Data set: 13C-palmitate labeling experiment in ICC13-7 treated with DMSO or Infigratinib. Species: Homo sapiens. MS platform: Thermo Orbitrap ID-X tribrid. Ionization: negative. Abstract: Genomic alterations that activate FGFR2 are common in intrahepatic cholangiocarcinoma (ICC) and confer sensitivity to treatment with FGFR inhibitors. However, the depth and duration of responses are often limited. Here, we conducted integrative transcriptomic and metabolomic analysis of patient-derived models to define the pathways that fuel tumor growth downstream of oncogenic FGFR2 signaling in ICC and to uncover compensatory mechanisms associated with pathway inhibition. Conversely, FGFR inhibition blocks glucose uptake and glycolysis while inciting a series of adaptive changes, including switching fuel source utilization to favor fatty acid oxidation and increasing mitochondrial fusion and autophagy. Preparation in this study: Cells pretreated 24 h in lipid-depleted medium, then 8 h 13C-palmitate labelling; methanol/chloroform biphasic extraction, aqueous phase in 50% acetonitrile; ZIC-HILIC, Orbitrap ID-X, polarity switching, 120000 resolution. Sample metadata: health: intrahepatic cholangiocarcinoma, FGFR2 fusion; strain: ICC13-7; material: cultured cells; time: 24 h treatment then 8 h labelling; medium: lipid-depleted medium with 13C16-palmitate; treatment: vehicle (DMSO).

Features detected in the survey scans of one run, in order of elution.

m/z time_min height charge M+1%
99.926 12.03 2.5e5 - -
92.928 12.03 2.0e5 - -
128.036 12.03 1.2e5 - -
195.051 12.05 8.7e5 1 6
118.051 12.05 7.3e5 - -
164.012 12.05 2.9e5 - -
124.009 12.05 2.3e5 1 9
135.895 12.05 2.0e5 - -
125.011 12.11 1.6e6 - -
125.006 12.11 4.7e5 - -
304.071 12.11 3.0e5 - -
96.970 12.11 1.7e5 - -
132.900 12.11 1.4e5 - -
135.895 12.12 3.8e5 1 5
167.997 12.12 2.0e5 - -
179.056 12.12 1.5e5 1 4
145.062 12.18 1.5e6 - -
108.012 12.18 1.4e6 1 2
88.040 12.18 1.3e6 1 3
119.976 12.18 1.2e6 - -
367.105 12.18 8.2e5 1 12
130.051 12.18 5.5e5 1 4
318.096 12.18 1.9e5 - -
130.087 12.18 1.7e5 1 10
366.109 12.18 1.6e5 1 14
171.006 12.18 1.5e5 - -
113.024 12.18 1.5e5 1 5
101.024 12.18 1.5e5 - -
114.056 12.18 1.4e5 - -
215.115 12.18 1.3e5 - -
82.954 12.18 1.1e5 - -
134.895 12.20 6.8e5 1 3
116.929 12.20 2.1e5 - -
134.895 12.26 1.6e6 - -
89.024 12.26 1.6e6 1 4
146.065 12.26 1.2e6 1 13
108.012 12.26 7.7e5 1 4
119.976 12.26 5.9e5 - -
175.043 12.26 5.2e5 - -
130.051 12.26 4.5e5 1 5
173.046 12.26 1.6e5 - -
255.233 12.26 1.4e5 1 21
276.064 12.26 1.4e5 - -
664.117 12.26 1.2e5 - -
109.041 12.26 1.0e5 - -
146.065 12.27 2.7e5 - -
128.035 12.27 2.0e5 - -
128.035 12.34 1.0e6 1 5
131.046 12.34 8.5e5 - -
313.113 12.34 5.2e5 1 10
168.043 12.34 4.7e5 1 4
167.044 12.34 4.1e5 - -
173.046 12.34 2.2e5 1 7
109.041 12.34 2.1e5 - -
116.929 12.34 1.8e5 - -
314.112 12.34 1.4e5 - -
128.055 12.34 1.3e5 1 8
282.065 12.34 1.1e5 1 11
146.065 12.35 8.4e5 1 12
128.035 12.35 2.9e5 - -
152.073 12.35 1.8e5 - -
130.087 12.35 1.6e5 - -
181.039 12.35 9.7e4 - -
251.071 12.41 1.5e6 - -
113.036 12.41 7.2e5 1 4
286.060 12.41 6.9e5 1 9
175.043 12.41 5.1e5 1 6
195.051 12.41 4.5e5 - -
168.043 12.41 4.5e5 1 5
127.051 12.43 4.4e5 1 1
134.895 12.43 2.6e5 - -
168.043 12.43 1.7e5 1 12
175.043 12.43 1.7e5 1 19
113.036 12.49 1.3e6 1 2
212.075 12.49 7.5e5 - -
114.020 12.49 5.4e5 1 4
76.970 12.49 4.7e5 - -
161.046 12.49 4.3e5 1 10
163.052 12.49 3.1e5 - -
116.929 12.49 1.9e5 - -
299.097 12.49 1.7e5 - -
195.044 12.49 1.6e5 - -
95.025 12.49 1.2e5 - -
123.902 12.49 1.1e5 - -
175.043 12.50 5.0e5 - -
132.050 12.50 2.3e5 1 4
112.052 12.50 1.2e5 1 5
163.052 12.57 9.3e5 1 3
165.059 12.57 6.5e5 1 5
662.101 12.57 6.3e5 1 22
188.056 12.57 5.2e5 1 10
153.028 12.57 1.5e5 - -
301.053 12.57 1.3e5 - -
100.986 12.57 1.3e5 - -
145.051 12.57 1.1e5 - -
150.023 12.58 6.4e5 - -
113.036 12.58 2.7e5 - -
131.014 12.65 9.0e5 - -
161.046 12.65 4.7e5 1 17
113.036 12.65 4.2e5 - -
149.024 12.65 1.7e5 1 3
130.017 12.66 1.4e5 - -
130.087 12.66 1.2e5 - -
218.993 12.72 1.2e6 1 2
105.000 12.72 1.1e6 - -
113.036 12.72 2.0e5 - -
346.056 12.72 1.1e5 - -
130.042 12.74 8.6e5 1 7
121.041 12.74 1.8e5 1 6
131.014 12.80 9.2e5 - -
429.104 12.80 8.1e5 - -
103.059 12.80 6.5e5 - -
104.035 12.80 5.6e5 1 5
361.102 12.80 4.9e5 - -
104.063 12.80 2.3e5 - -
152.060 12.80 2.3e5 - -
363.108 12.80 1.7e5 - -
131.035 12.80 1.7e5 - -
78.959 12.80 1.5e5 - -
105.066 12.80 1.4e5 - -
315.081 12.80 1.2e5 - -
293.099 12.80 9.7e4 - -
102.056 12.81 3.8e5 - -
131.045 12.81 2.0e5 - -
104.021 12.81 1.4e5 - -
129.039 12.81 1.2e5 1 16
202.080 12.81 1.0e5 - -
74.025 12.87 8.5e5 1 1
217.997 12.87 6.3e5 - -
116.047 12.87 2.2e5 - -
146.044 12.87 1.7e5 1 11
240.045 12.87 1.2e5 - -
132.049 12.87 1.1e5 - -
170.035 12.87 1.1e5 1 19
168.028 12.89 2.1e5 1 15
105.000 12.89 1.7e5 - -
128.035 12.95 9.9e5 - -
104.004 12.95 2.7e5 - -
89.025 12.95 2.7e5 - -
103.059 12.95 2.2e5 - -
147.049 12.96 9.6e5 1 3
104.035 12.96 7.8e5 - -
150.059 12.96 7.7e5 - -
131.046 12.96 3.7e5 - -
116.047 12.96 2.9e5 - -
175.021 12.96 1.2e5 - -
124.007 12.96 9.9e4 - -
174.041 13.03 1.6e6 1 6
94.981 13.03 1.2e6 - -
160.062 13.03 1.5e5 1 4
129.021 13.03 1.4e5 - -
130.017 13.04 6.4e5 - -
131.014 13.04 3.6e5 - -
218.993 13.10 1.1e6 - -
272.054 13.10 2.5e5 - -
104.021 13.10 1.8e5 - -
148.028 13.10 1.7e5 - -
129.021 13.10 1.5e5 - -
175.021 13.10 1.1e5 - -
105.000 13.12 1.5e6 - -
131.014 13.12 9.1e5 - -
105.017 13.12 4.8e5 - -
145.062 13.12 4.0e5 - -
175.043 13.12 3.4e5 1 3
149.024 13.12 2.7e5 - -
138.988 13.12 1.3e5 - -
131.035 13.12 1.3e5 1 7
134.895 13.12 1.0e5 - -
182.059 13.18 1.2e6 1 6
133.034 13.18 2.7e5 1 8
217.000 13.18 1.9e5 - -
174.024 13.18 1.1e5 - -
146.046 13.19 1.0e6 - -
105.017 13.19 4.4e5 - -
148.053 13.19 3.4e5 - -
149.024 13.19 2.5e5 - -
131.046 13.19 2.3e5 - -
104.021 13.19 1.8e5 - -
138.988 13.19 1.4e5 - -
110.985 13.19 1.3e5 - -
182.059 13.25 1.3e6 1 5
168.043 13.25 4.1e5 1 5
133.034 13.25 3.8e5 1 6
105.017 13.25 3.8e5 - -
280.036 13.25 2.4e5 1 6
95.962 13.25 2.2e5 - -
135.040 13.25 2.0e5 1 18
122.985 13.25 2.0e5 - -
140.977 13.25 1.4e5 - -
218.035 13.25 1.3e5 - -
161.046 13.25 1.2e5 - -
427.125 13.25 1.1e5 - -
315.096 13.25 1.1e5 1 18
154.027 13.25 9.7e4 - -
168.043 13.27 4.3e5 - -
130.017 13.27 2.2e5 - -
104.035 13.27 1.8e5 - -
145.062 13.27 1.8e5 - -
138.988 13.27 1.3e5 - -
182.059 13.33 1.2e6 - -
89.024 13.33 2.7e5 - -
104.021 13.33 1.6e5 - -
131.014 13.35 4.8e5 - -
105.017 13.35 3.8e5 - -
130.017 13.35 3.6e5 - -
145.062 13.35 2.7e5 - -
133.034 13.35 2.5e5 1 15
100.986 13.35 1.4e5 - -
138.988 13.35 1.4e5 - -
116.929 13.35 1.3e5 - -
110.985 13.35 1.0e5 - -
76.970 13.41 8.8e5 - -
117.019 13.41 5.2e5 - -
558.064 13.41 1.3e5 - -
148.028 13.41 1.2e5 - -
132.030 13.42 1.5e6 1 11
154.027 13.42 4.0e5 - -
118.023 13.42 1.3e5 - -
302.533 13.48 1.7e6 2 18
608.081 13.48 7.4e5 1 19
303.537 13.48 5.3e5 - -
120.029 13.48 2.6e5 1 8
89.025 13.48 2.3e5 1 3
789.140 13.48 1.3e5 - -
147.030 13.50 2.8e5 1 11
175.043 13.50 2.2e5 - -
104.021 13.50 1.0e5 - -
73.029 13.56 9.8e5 - -
76.970 13.56 7.6e5 - -
147.030 13.56 3.8e5 1 8
99.009 13.56 1.8e5 1 12
74.033 13.56 1.5e5 - -
258.038 13.56 1.3e5 - -
144.030 13.56 1.0e5 1 6
171.006 13.57 8.3e5 - -
120.029 13.57 3.4e5 1 6
192.018 13.63 8.0e5 1 3
421.064 13.63 6.7e5 1 9
393.094 13.63 5.1e5 1 10
88.040 13.63 3.9e5 - -
162.041 13.63 3.1e5 1 6
232.010 13.63 2.4e5 - -
211.032 13.63 2.2e5 - -
120.981 13.63 1.8e5 - -
144.030 13.63 1.5e5 1 4
604.130 13.63 1.1e5 - -
179.056 13.63 1.0e5 - -
117.019 13.65 6.6e5 - -
132.031 13.65 1.4e5 - -
154.027 13.65 1.3e5 - -
104.004 13.71 2.4e5 - -
104.035 13.71 1.3e5 - -
101.024 13.73 1.6e6 - -
171.006 13.73 9.4e5 1 3
146.018 13.73 8.9e5 1 1
148.024 13.73 7.0e5 1 15
102.028 13.73 5.5e5 - -
175.043 13.73 4.5e5 1 6
162.041 13.73 3.7e5 - -
154.027 13.73 3.0e5 - -
132.030 13.73 2.5e5 - -
103.031 13.73 2.4e5 - -
130.062 13.73 1.6e5 1 4
144.030 13.73 1.6e5 - -
116.929 13.73 1.6e5 - -
112.052 13.73 1.1e5 - -
192.018 13.79 3.2e5 - -
205.053 13.79 1.7e5 - -
202.079 13.79 1.5e5 - -
179.056 13.80 1.2e6 1 0
145.014 13.80 9.6e5 1 0
105.000 13.87 9.9e5 - -
171.006 13.87 8.5e5 - -
333.059 13.87 4.2e5 - -
101.024 13.87 1.9e5 - -
201.038 13.87 9.8e4 - -
145.014 13.88 1.7e5 - -
179.056 13.95 1.3e6 1 0
103.004 13.95 6.3e5 1 2
182.059 13.95 4.0e5 - -
144.030 13.95 1.2e5 1 8
154.027 13.97 2.4e5 - -
112.052 13.97 1.2e5 - -
78.959 14.04 1.4e6 - -
105.000 14.04 9.2e5 - -
179.056 14.04 5.4e5 - -
116.929 14.04 2.0e5 - -
162.041 14.05 2.1e5 - -
175.043 14.05 1.7e5 - -
105.000 14.12 9.4e5 - -
76.970 14.12 8.8e5 - -
182.059 14.12 3.2e5 - -
100.986 14.12 2.4e5 - -
175.043 14.13 4.5e5 - -
131.014 14.13 2.1e5 - -
116.929 14.13 2.1e5 - -
154.027 14.13 1.8e5 - -
105.017 14.13 1.7e5 - -
130.017 14.13 1.4e5 - -
96.970 14.20 1.7e6 - -
78.959 14.20 1.2e6 - -
133.014 14.20 5.2e5 - -
115.004 14.20 5.0e5 1 11
218.993 14.20 2.4e5 1 3
317.058 14.20 1.2e5 - -
116.928 14.21 1.1e5 - -
445.053 14.28 3.7e5 1 11
131.014 14.28 1.8e5 - -
112.052 14.28 1.4e5 - -
130.017 14.28 1.3e5 - -
198.954 14.28 1.1e5 - -
100.985 14.30 1.0e5 - -
105.017 14.30 1.0e5 - -
138.987 14.30 1.0e5 - -
115.004 14.36 4.6e5 - -
134.018 14.36 3.5e5 1 6
100.986 14.36 2.8e5 - -
247.007 14.36 2.6e5 1 12
136.024 14.36 2.3e5 - -
202.021 14.36 2.1e5 - -
203.018 14.36 2.0e5 1 14
90.971 14.36 1.6e5 - -
246.011 14.36 1.1e5 1 15
105.000 14.38 9.7e5 - -
175.043 14.38 4.5e5 1 5
134.018 14.38 2.9e5 1 2
116.929 14.38 2.0e5 - -
105.017 14.38 1.7e5 - -
138.988 14.38 1.1e5 - -
96.970 14.44 1.2e6 - -
133.014 14.45 1.5e6 - -
171.006 14.45 1.0e5 - -
565.047 14.52 1.0e6 1 19
78.959 14.52 5.0e5 - -
282.020 14.52 3.5e5 - -
131.014 14.52 1.2e5 - -
175.043 14.53 4.2e5 - -
105.000 14.60 9.2e5 1 1
76.970 14.60 8.2e5 - -
135.021 14.60 2.5e5 1 2
104.004 14.60 2.0e5 - -
112.052 14.60 1.4e5 - -
133.014 14.61 6.8e5 - -
135.021 14.61 2.3e5 1 2
175.043 14.68 4.4e5 - -
259.022 14.68 3.0e5 1 5
133.014 14.70 4.2e5 1 2
112.052 14.76 1.4e5 - -
175.043 14.78 4.5e5 - -
140.012 14.78 2.6e5 - -
76.970 14.85 8.2e5 - -
96.970 14.85 8.0e5 - -
140.012 14.85 6.3e5 - -
100.986 14.85 2.7e5 - -
425.080 14.85 1.3e5 1 16
116.929 14.86 2.1e5 - -
140.012 14.93 1.0e6 1 2
105.000 14.93 8.5e5 - -
212.075 14.93 7.7e5 - -
112.052 14.93 1.3e5 - -
140.012 14.94 5.8e5 1 4
133.014 14.94 3.0e5 - -
78.959 15.01 9.7e5 - -
104.004 15.01 1.7e5 - -
98.967 15.01 1.6e5 - -
133.014 15.03 3.1e5 - -
140.012 15.06 1.5e6 1 0
100.986 15.06 2.7e5 1 2
89.024 15.06 2.0e5 - -
140.012 15.07 7.0e5 1 0
133.014 15.07 1.6e5 - -
78.959 15.11 1.0e6 - -
105.000 15.11 7.6e5 - -
76.970 15.11 7.4e5 - -
96.970 15.11 6.7e5 - -
105.017 15.11 1.2e5 - -
140.012 15.12 1.5e6 1 0
175.043 15.12 4.4e5 - -
116.929 15.12 1.8e5 - -
105.000 15.15 7.0e5 - -
140.012 15.17 7.3e5 1 4
175.043 15.17 1.4e5 - -
140.012 15.20 1.6e6 1 2
175.043 15.20 4.4e5 - -
338.066 15.20 1.9e5 1 12
116.929 15.21 1.5e5 - -
133.014 15.21 1.5e5 1 2
76.970 15.24 7.5e5 - -
175.043 15.24 4.1e5 - -
100.986 15.24 2.2e5 1 2
259.022 15.24 2.2e5 - -
123.902 15.24 2.1e5 1 0
305.570 15.24 1.6e5 - -
140.012 15.26 6.4e5 1 2
140.012 15.29 1.2e6 1 1
105.000 15.29 8.0e5 - -
96.970 15.29 5.1e5 - -
133.014 15.29 3.0e5 1 1
104.004 15.29 1.7e5 - -
289.068 15.29 1.7e5 1 10
